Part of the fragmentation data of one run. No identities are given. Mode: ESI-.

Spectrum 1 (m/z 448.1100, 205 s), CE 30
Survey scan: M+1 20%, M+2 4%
61.9870 100

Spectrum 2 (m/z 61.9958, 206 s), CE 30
61.9870 100

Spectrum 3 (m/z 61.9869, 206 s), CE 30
61.9870 100

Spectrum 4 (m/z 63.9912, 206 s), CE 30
63.9913 100

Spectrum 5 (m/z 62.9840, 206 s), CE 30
62.9841 100
62.9910 31

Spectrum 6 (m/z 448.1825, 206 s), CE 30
61.9870 100

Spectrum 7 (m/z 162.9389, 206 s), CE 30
61.9870 100
116.9197 8

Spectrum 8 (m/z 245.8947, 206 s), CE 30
61.9870 100
199.9012 40
245.8947 40

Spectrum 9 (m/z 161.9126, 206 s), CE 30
61.9870 4
115.9195 100
161.9127 29

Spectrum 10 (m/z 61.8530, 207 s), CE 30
61.9870 100

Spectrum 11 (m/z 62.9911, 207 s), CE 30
62.9841 100
62.9909 31

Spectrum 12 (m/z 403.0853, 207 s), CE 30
61.9870 100

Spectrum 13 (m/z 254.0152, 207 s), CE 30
61.9870 100
161.9130 6

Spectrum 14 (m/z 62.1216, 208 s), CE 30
61.9870 100

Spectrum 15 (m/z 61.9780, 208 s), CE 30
61.9870 100

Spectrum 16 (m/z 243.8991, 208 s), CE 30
61.9870 100
151.9128 2
197.9060 43
243.8993 37

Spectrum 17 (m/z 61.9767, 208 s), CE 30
61.9870 100

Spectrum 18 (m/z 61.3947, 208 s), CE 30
61.3944 100
61.5798 25
61.5904 21
61.8540 96

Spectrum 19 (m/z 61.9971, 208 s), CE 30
61.9870 100

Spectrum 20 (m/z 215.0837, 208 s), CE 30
59.0124 44
61.9870 30
104.9194 13
111.8790 6
122.8930 67
167.9514 6
168.8857 24
171.1016 14
186.8973 100

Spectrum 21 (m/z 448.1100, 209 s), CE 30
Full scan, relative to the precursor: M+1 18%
61.9870 100

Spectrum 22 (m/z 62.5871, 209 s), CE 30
61.9869 100
62.9839 4
62.9910 1

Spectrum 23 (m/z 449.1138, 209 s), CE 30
61.9870 100
62.9841 2

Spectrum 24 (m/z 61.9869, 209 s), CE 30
61.9870 100

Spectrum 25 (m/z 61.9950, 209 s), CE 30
61.9870 100

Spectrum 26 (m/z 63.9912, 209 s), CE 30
63.9913 100

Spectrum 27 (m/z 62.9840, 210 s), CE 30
62.9841 100
62.9910 31

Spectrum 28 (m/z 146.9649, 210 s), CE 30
61.9870 100

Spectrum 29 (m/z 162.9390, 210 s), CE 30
61.9870 100
116.9197 9

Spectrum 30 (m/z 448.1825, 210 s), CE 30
61.9870 100

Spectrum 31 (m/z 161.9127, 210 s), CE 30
61.9870 4
115.9195 100
161.9128 27

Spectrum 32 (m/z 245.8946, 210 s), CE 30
61.9870 100
199.9012 42
245.8947 49

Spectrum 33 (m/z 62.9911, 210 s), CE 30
62.9841 100
62.9909 30

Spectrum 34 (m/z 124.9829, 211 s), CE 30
61.9870 100

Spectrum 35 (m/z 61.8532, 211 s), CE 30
61.9870 100

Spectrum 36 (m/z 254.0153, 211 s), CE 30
61.9870 100
161.9126 4
213.7588 3

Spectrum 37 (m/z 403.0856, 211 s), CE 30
61.9870 100

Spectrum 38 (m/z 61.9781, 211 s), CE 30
61.9870 100

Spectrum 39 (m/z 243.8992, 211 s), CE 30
61.9870 100
151.9132 2
197.9060 41
243.8993 36

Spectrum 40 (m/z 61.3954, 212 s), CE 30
61.3928 58
61.3967 100
61.5779 36
61.8529 72

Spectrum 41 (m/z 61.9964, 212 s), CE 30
61.9870 100

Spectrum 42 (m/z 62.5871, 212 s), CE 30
61.9869 100
62.9839 3
62.9910 1

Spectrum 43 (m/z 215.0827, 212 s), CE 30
59.0125 42
61.9872 23
104.9199 7
122.8931 59
150.9130 5
168.8866 18
171.1012 7
186.8969 100

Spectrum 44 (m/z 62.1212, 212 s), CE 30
61.9870 100

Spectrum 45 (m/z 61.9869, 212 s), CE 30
61.9870 100

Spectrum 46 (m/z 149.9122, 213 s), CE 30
103.9190 100

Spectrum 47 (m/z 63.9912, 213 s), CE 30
63.9913 100

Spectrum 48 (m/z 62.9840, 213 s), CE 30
62.9841 100
62.9909 31

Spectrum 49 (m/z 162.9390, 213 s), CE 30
61.9870 100
116.9197 9

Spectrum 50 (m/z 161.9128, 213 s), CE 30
61.9871 3
115.9195 100
161.9128 24

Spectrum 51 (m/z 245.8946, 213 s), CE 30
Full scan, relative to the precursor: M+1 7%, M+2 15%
61.9870 100
199.9012 41
245.8948 49

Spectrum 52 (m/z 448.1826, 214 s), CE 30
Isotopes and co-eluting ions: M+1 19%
61.9870 100

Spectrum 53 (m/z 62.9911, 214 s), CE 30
62.9841 100
62.9908 29

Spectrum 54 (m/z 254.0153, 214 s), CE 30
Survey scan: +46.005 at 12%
61.9870 100
161.9132 3

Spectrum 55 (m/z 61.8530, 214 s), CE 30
61.9870 100

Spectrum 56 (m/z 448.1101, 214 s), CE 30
61.9870 100

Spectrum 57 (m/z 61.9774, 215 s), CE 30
61.9870 100

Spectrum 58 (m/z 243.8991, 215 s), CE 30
61.9870 100
197.9059 48
243.8992 64

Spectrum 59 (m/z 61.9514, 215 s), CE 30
61.9870 100

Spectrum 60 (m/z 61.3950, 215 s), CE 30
61.3935 44
61.3975 23
61.4190 6
61.5798 9
61.8524 100

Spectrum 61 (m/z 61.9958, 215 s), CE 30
61.9870 100

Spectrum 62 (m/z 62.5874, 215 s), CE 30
61.9869 100
62.9839 3
62.9909 1

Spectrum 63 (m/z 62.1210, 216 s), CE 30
61.9870 100

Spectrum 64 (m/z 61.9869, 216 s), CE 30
61.9870 100

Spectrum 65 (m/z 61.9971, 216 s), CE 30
61.9870 100

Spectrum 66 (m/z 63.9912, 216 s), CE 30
63.9913 100

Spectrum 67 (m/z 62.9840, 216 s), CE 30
62.9841 100
62.9911 32

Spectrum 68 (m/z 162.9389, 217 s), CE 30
61.9870 100
116.9197 9

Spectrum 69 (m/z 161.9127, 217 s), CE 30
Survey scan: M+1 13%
61.9871 3
115.9195 100
161.9128 27

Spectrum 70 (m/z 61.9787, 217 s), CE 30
61.9870 100

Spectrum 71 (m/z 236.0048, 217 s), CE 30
61.9870 100
142.9977 4
173.0084 4

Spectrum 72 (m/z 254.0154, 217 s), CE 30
61.9870 100

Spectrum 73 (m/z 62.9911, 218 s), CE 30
62.9841 100
62.9909 31

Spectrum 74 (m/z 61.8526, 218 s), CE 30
61.9870 100

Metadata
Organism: Arabidopsis thaliana
Acquired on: Thermo Q Exactive HF hybrid Orbitrap
Preparation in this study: Lyophilized tissue extracted with methanol/MTBE/water; lipids on CSH C18 positive mode, polar metabolites on BEH amide HILIC in positive and negative mode, Thermo Q Exactive HF.
Method: HILIC amide, negative mode
Material: plant tissue
Title: Arabidopsis Nit1 knockout metabolomics
